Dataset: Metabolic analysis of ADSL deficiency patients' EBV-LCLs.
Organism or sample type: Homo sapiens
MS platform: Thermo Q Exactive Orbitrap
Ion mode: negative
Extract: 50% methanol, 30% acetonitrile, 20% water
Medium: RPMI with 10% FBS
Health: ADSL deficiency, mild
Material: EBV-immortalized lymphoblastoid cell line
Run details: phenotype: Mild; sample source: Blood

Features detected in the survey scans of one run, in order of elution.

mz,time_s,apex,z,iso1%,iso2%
875.567,77,1.1e5,1,48,-
383.354,77,1.1e5,-,-,-
529.306,77,1.1e5,-,-,-
388.253,77,9.5e4,-,-,-
373.170,77,9.1e4,-,-,-
728.561,77,8.2e4,-,-,-
401.201,77,7.9e4,-,-,-
79.955,77,7.8e4,-,-,-
397.227,78,5.5e5,1,21,-
768.558,78,4.8e5,1,54,-
321.220,78,3.5e5,-,-,-
772.531,78,3.4e5,-,-,-
724.530,78,2.9e5,-,-,-
223.029,78,2.2e5,-,-,-
528.417,78,2.1e5,-,-,-
327.149,78,1.6e5,-,-,-
485.280,78,1.4e5,-,-,-
333.207,78,1.4e5,-,-,-
79.956,78,1.4e5,-,-,-
96.958,78,1.3e5,-,-,-
307.265,78,1.0e5,-,-,-
166.040,78,9.9e4,-,-,-
397.333,78,8.8e4,-,-,-
365.237,78,8.2e4,-,-,-
647.466,78,7.9e4,-,-,-
637.506,78,7.3e4,-,-,-
277.185,79,5.0e5,-,-,-
313.079,79,3.3e5,-,-,-
299.260,79,3.0e5,-,-,-
305.216,79,2.8e5,-,-,-
770.571,79,2.7e5,1,42,-
740.526,79,2.6e5,1,50,-
686.423,79,2.6e5,-,-,-
655.423,79,2.5e5,1,43,-
700.530,79,2.5e5,-,-,-
125.900,79,2.1e5,-,-,-
279.127,79,2.1e5,-,-,-
738.509,79,1.9e5,1,67,-
319.231,79,1.8e5,-,-,-
279.163,79,1.3e5,-,-,-
866.557,79,1.2e5,-,-,-
369.302,79,1.2e5,-,-,-
720.497,79,1.1e5,-,-,-
892.573,79,1.1e5,-,-,-
321.174,79,1.0e5,-,-,-
832.609,79,1.0e5,-,-,-
828.577,79,9.8e4,-,-,-
235.134,79,9.7e4,-,-,-
728.527,79,8.6e4,-,-,-
714.509,81,3.8e5,1,47,-
872.604,81,3.6e5,1,56,-
870.589,81,3.5e5,1,52,-
269.249,81,3.3e5,-,-,-
269.212,81,3.0e5,-,-,-
297.244,81,3.0e5,-,-,-
842.557,81,2.7e5,1,62,-
688.494,81,2.6e5,-,-,-
868.573,81,2.6e5,1,56,-
700.438,81,2.0e5,-,-,-
644.600,81,1.7e5,-,-,-
894.589,81,1.6e5,-,-,-
816.542,81,1.4e5,-,-,-
355.323,81,1.4e5,-,-,-
388.156,81,1.3e5,-,-,-
896.604,81,1.2e5,-,-,-
312.255,81,1.1e5,-,-,-
808.669,81,8.9e4,-,-,-
373.046,81,7.3e4,-,-,-
389.160,81,7.1e4,-,-,-
241.218,82,4.8e5,1,16,-
271.228,82,3.7e5,-,-,-
874.619,82,3.4e5,1,47,23
209.086,82,3.0e5,-,-,-
806.558,82,2.6e5,1,52,-
213.186,82,2.5e5,-,-,-
780.577,82,2.1e5,-,-,-
279.233,82,2.1e5,-,-,-
534.490,82,1.7e5,-,-,-
726.545,82,1.3e5,-,-,-
780.541,82,1.3e5,-,-,-
725.533,82,1.2e5,-,-,-
763.514,82,1.2e5,-,-,-
898.619,82,1.2e5,-,-,-
240.059,82,1.1e5,-,-,-
307.195,82,8.7e4,-,-,-
91.179,82,7.5e4,-,-,-
778.526,82,7.1e4,-,-,-
417.251,83,4.4e5,-,-,-
778.563,83,4.0e5,1,46,-
253.218,83,3.9e5,-,-,-
336.328,83,3.2e5,-,-,-
834.588,83,2.0e5,1,51,-
811.500,83,1.9e5,1,53,-
860.608,83,1.9e5,-,-,-
239.130,83,1.7e5,-,-,-
281.143,83,1.6e5,-,-,-
315.254,83,1.5e5,-,-,-
832.573,83,1.4e5,-,-,-
248.080,83,1.4e5,-,-,-
207.139,83,1.3e5,-,-,-
768.527,83,1.3e5,-,-,-
358.213,83,1.1e5,-,-,-
714.454,83,1.0e5,-,-,-
256.192,83,1.0e5,-,-,-
619.436,83,9.4e4,-,-,-
327.255,83,8.3e4,-,-,-
241.057,83,7.4e4,-,-,-
197.155,83,7.4e4,-,-,-
243.197,83,7.3e4,-,-,-
806.592,84,3.0e5,1,55,-
125.900,84,2.6e5,-,-,-
804.578,84,2.5e5,1,60,-
93.564,84,2.4e5,-,-,-
269.140,84,2.3e5,-,-,-
313.239,84,1.3e5,-,-,-
689.497,84,1.2e5,-,-,-
830.593,84,1.1e5,1,69,-
289.179,84,9.9e4,-,-,-
253.145,86,4.9e5,1,27,-
193.100,86,3.0e5,-,-,-
599.321,86,2.4e5,1,35,-
374.277,86,1.7e5,-,-,-
873.672,86,1.0e5,-,-,-
701.534,86,9.2e4,-,-,-
278.249,86,9.2e4,-,-,-
221.155,86,7.0e4,-,-,-
209.095,87,3.5e5,-,-,-
211.134,87,2.7e5,-,-,-
311.187,87,1.7e5,-,-,-
464.315,87,1.7e5,-,-,-
850.610,87,1.4e5,-,-,-
730.540,87,9.8e4,-,-,-
169.123,87,9.6e4,-,-,-
294.244,87,9.6e4,-,-,-
854.593,87,9.3e4,-,-,-
833.575,87,9.0e4,-,-,-
296.260,87,8.8e4,-,-,-
861.613,87,8.4e4,-,-,-
205.160,88,3.1e5,-,-,-
498.290,88,2.0e5,-,-,-
155.108,88,1.8e5,-,-,-
213.150,88,1.6e5,-,-,-
374.172,88,1.5e5,-,-,-
478.295,88,1.3e5,-,-,-
597.306,88,1.2e5,-,-,-
282.099,88,9.8e4,-,-,-
808.570,88,8.7e4,-,-,-
305.176,88,8.6e4,-,-,-
299.187,88,8.2e4,-,-,-
172.098,88,6.9e4,-,-,-
480.310,89,3.4e5,1,31,-
273.135,89,2.5e5,-,-,-
438.252,89,1.7e5,-,-,-
584.358,89,1.7e5,-,-,-
708.346,89,1.6e5,-,-,-
199.134,89,1.6e5,-,-,-
482.255,89,1.4e5,-,-,-
226.181,89,1.1e5,-,-,-
462.300,89,1.0e5,-,-,-
271.155,89,7.9e4,-,-,-
73.030,91,5.0e5,-,-,-
436.284,91,2.3e5,1,27,-
483.262,91,9.9e4,-,-,-
374.164,91,8.6e4,-,-,-
556.326,92,2.6e5,1,34,-
582.343,92,1.7e5,-,-,-
185.118,92,1.6e5,-,-,-
255.124,92,1.2e5,-,-,-
283.155,92,1.2e5,-,-,-
167.038,92,8.0e4,-,-,-
245.139,92,6.8e4,-,-,-
125.900,93,3.2e5,-,-,-
307.112,93,1.7e5,-,-,-
448.308,93,1.3e5,-,-,-
317.161,93,1.1e5,-,-,-
452.279,93,8.3e4,-,-,-
331.177,93,7.8e4,-,-,-
229.108,94,1.9e5,-,-,-
253.108,94,9.1e4,-,-,-
305.249,94,8.4e4,-,-,-
184.134,94,8.2e4,-,-,-
328.156,94,7.3e4,-,-,-
228.161,96,2.0e5,-,-,-
170.119,96,1.7e5,-,-,-
211.098,96,1.2e5,-,-,-
213.113,96,8.3e4,-,-,-
163.076,96,6.6e4,-,-,-
113.061,97,1.7e5,-,-,-
269.103,97,1.5e5,-,-,-
181.087,97,1.0e5,-,-,-
185.082,98,4.9e5,-,-,-
236.093,98,4.7e5,-,-,-
200.129,98,4.3e5,-,-,-
213.077,98,3.8e5,-,-,-
199.061,98,3.6e5,-,-,-
243.087,98,3.4e5,-,-,-
227.093,98,2.8e5,-,-,-
259.119,98,2.6e5,-,-,-
227.129,98,2.5e5,-,-,-
226.109,98,2.3e5,-,-,-
257.103,98,2.3e5,-,-,-
241.108,98,2.2e5,-,-,-
287.114,98,2.2e5,-,-,-
199.098,98,2.2e5,-,-,-
271.119,98,2.1e5,-,-,-
273.098,98,2.0e5,-,-,-
255.088,98,2.0e5,-,-,-
315.146,98,1.8e5,-,-,-
241.072,98,1.8e5,-,-,-
241.145,98,1.7e5,-,-,-
247.119,98,1.7e5,-,-,-
283.119,98,1.6e5,-,-,-
243.124,98,1.6e5,-,-,-
173.082,98,1.6e5,-,-,-
267.124,98,1.6e5,-,-,-
187.098,98,1.5e5,-,-,-
297.135,98,1.5e5,-,-,-
225.077,98,1.5e5,-,-,-
301.130,98,1.5e5,-,-,-
275.114,98,1.5e5,-,-,-
223.109,98,1.5e5,-,-,-
229.145,98,1.4e5,-,-,-
285.135,98,1.4e5,-,-,-
299.114,98,1.4e5,-,-,-
239.093,98,1.4e5,-,-,-
199.007,98,1.4e5,-,-,-
257.140,98,1.3e5,-,-,-
299.150,98,1.3e5,-,-,-
211.061,98,1.3e5,-,-,-
287.150,98,1.2e5,-,-,-
197.082,98,1.2e5,-,-,-
183.066,98,1.2e5,-,-,-
167.071,98,1.2e5,-,-,-
225.113,98,1.2e5,-,-,-
182.046,98,1.2e5,-,-,-
240.124,98,1.2e5,-,-,-
183.103,98,1.1e5,-,-,-
173.118,98,1.0e5,-,-,-
317.125,98,9.6e4,-,-,-
254.104,98,9.5e4,-,-,-
201.113,98,9.2e4,-,-,-
301.166,98,9.0e4,-,-,-
341.161,98,8.7e4,-,-,-
159.103,98,8.4e4,-,-,-
151.076,98,8.3e4,-,-,-
331.140,98,7.8e4,-,-,-
281.103,98,7.3e4,-,-,-
345.156,98,6.2e4,-,-,-
245.103,99,5.4e5,-,-,-
156.067,99,3.8e5,-,-,-
231.087,99,3.4e5,-,-,-
187.061,99,3.1e5,-,-,-
170.082,99,3.1e5,-,-,-
229.072,99,2.8e5,-,-,-
158.082,99,1.9e5,-,-,-
142.051,99,1.9e5,-,-,-
233.103,99,1.9e5,-,-,-
185.046,99,1.8e5,-,-,-
203.093,99,1.7e5,-,-,-
313.130,99,1.7e5,-,-,-
311.114,99,1.6e5,-,-,-
217.108,99,1.5e5,-,-,-
217.072,99,1.5e5,-,-,-
259.082,99,1.4e5,-,-,-
215.129,99,1.3e5,-,-,-
285.098,99,1.2e5,-,-,-
219.088,99,1.1e5,-,-,-
289.130,99,1.1e5,-,-,-
203.056,99,1.1e5,-,-,-
198.077,99,1.0e5,-,-,-
181.062,99,9.7e4,-,-,-
169.051,99,9.7e4,-,-,-
329.125,99,9.4e4,-,-,-
240.088,99,9.1e4,-,-,-
271.083,99,8.3e4,-,-,-
113.036,99,8.2e4,-,-,-
125.061,99,8.1e4,-,-,-
327.109,99,7.3e4,-,-,-
155.035,99,7.2e4,-,-,-
176.039,101,4.3e5,-,-,-
99.926,101,2.1e5,-,-,-
215.056,101,2.0e5,-,-,-
143.035,101,1.8e5,-,-,-
189.077,101,1.7e5,-,-,-
172.098,101,1.6e5,-,-,-
310.130,101,1.6e5,-,-,-
242.104,101,1.5e5,-,-,-
202.072,101,7.0e4,-,-,-
247.082,102,2.2e5,-,-,-
207.087,102,1.4e5,-,-,-
119.035,102,1.1e5,-,-,-
123.057,102,1.0e5,-,-,-
219.167,102,9.5e4,-,-,-
189.040,102,8.6e4,-,-,-
201.088,102,8.1e4,-,-,-
172.062,102,7.6e4,-,-,-
216.088,102,6.7e4,-,-,-
140.072,103,5.4e5,-,-,-
244.119,103,3.2e5,-,-,-
184.061,103,3.1e5,-,-,-
164.035,103,2.4e5,-,-,-
94.993,103,1.2e5,-,-,-
191.083,103,1.0e5,-,-,-
544.351,103,6.0e4,-,-,-
161.046,104,2.3e5,-,-,-
175.061,104,2.3e5,-,-,-
100.004,104,6.4e4,-,-,-
147.030,106,3.5e5,-,-,-
193.072,106,2.6e5,-,-,-
127.897,106,1.4e5,-,-,-
174.077,106,8.8e4,-,-,-
410.222,106,6.1e4,-,-,-
127.015,106,5.8e4,-,-,-
230.986,106,5.6e4,-,-,-
873.672,106,5.5e4,-,-,-
222.765,106,4.9e4,-,-,-
205.072,107,8.8e4,-,-,-
220.083,107,8.8e4,-,-,-
883.536,107,6.3e4,-,-,-
123.045,107,5.4e4,-,-,-
125.900,108,3.2e5,-,-,-
134.865,108,1.5e5,-,-,-
156.943,108,1.5e5,-,-,-
144.067,108,8.7e4,-,-,-
203.834,108,6.6e4,-,-,-
170.090,108,6.5e4,-,-,-
194.869,109,1.0e5,-,-,-
214.833,109,7.3e4,-,-,-
192.034,109,6.9e4,-,-,-
267.233,109,4.2e4,-,-,-
205.832,111,8.0e4,-,-,-
196.867,111,7.8e4,-,-,-
166.023,111,7.1e4,-,-,-
212.835,111,5.9e4,-,-,-
83.036,111,5.4e4,-,-,-
170.997,112,5.4e5,-,-,-
120.046,112,7.7e4,-,-,-
179.056,112,7.5e4,-,-,-
134.961,112,6.3e4,-,-,-
84.991,112,5.9e4,-,-,-
437.240,113,5.0e5,1,30,-
140.919,113,1.7e5,-,-,-
118.051,113,9.4e4,-,-,-
140.035,113,9.1e4,-,-,-
222.915,113,5.8e4,-,-,-
87.020,113,5.5e4,-,-,-
99.082,113,4.2e4,-,-,-
190.072,114,1.2e5,-,-,-
335.088,114,6.0e4,-,-,-
103.015,114,4.6e4,-,-,-
315.146,114,4.4e4,-,-,-
117.929,116,5.1e5,-,-,-
144.916,116,1.2e5,-,-,-
492.181,116,9.1e4,-,-,-
99.020,116,6.0e4,-,-,-
480.310,117,5.5e4,-,-,-
172.024,117,4.9e4,-,-,-
140.986,117,4.6e4,-,-,-
142.917,118,1.5e5,-,-,-
780.578,118,7.7e4,-,-,-
290.988,119,7.1e4,-,-,-
208.098,119,5.9e4,-,-,-
330.172,121,8.6e4,-,-,-
273.135,121,6.6e4,-,-,-
207.139,121,5.9e4,-,-,-
74.025,122,1.0e5,-,-,-
309.280,122,7.9e4,-,-,-
315.058,123,6.2e4,-,-,-
73.030,124,5.0e5,-,-,-
104.987,124,9.1e4,-,-,-
96.985,124,7.3e4,-,-,-
257.140,124,5.3e4,-,-,-
156.103,124,5.1e4,-,-,-
75.015,126,4.3e5,-,-,-
188.986,126,7.2e4,-,-,-
188.035,126,7.1e4,-,-,-
310.994,126,6.0e4,-,-,-
75.026,127,9.4e4,-,-,-
251.148,127,8.3e4,-,-,-
74.956,127,7.1e4,-,-,-
769.560,127,5.5e4,-,-,-
75.016,128,2.2e5,-,-,-
766.537,128,1.8e5,-,-,-
141.924,128,6.2e4,-,-,-
128.072,128,5.9e4,-,-,-
328.156,129,9.8e4,-,-,-
172.098,129,6.0e4,-,-,-
271.228,129,5.6e4,-,-,-
281.140,131,7.6e4,-,-,-
253.108,131,6.1e4,-,-,-
108.046,131,5.6e4,-,-,-
202.109,132,2.8e5,-,-,-
137.024,132,2.5e5,-,-,-
139.007,132,9.7e4,-,-,-
386.183,132,8.8e4,-,-,-
179.071,132,6.5e4,-,-,-
125.900,133,3.0e5,-,-,-
236.093,133,8.4e4,-,-,-
297.135,133,8.1e4,-,-,-
97.030,133,7.9e4,-,-,-
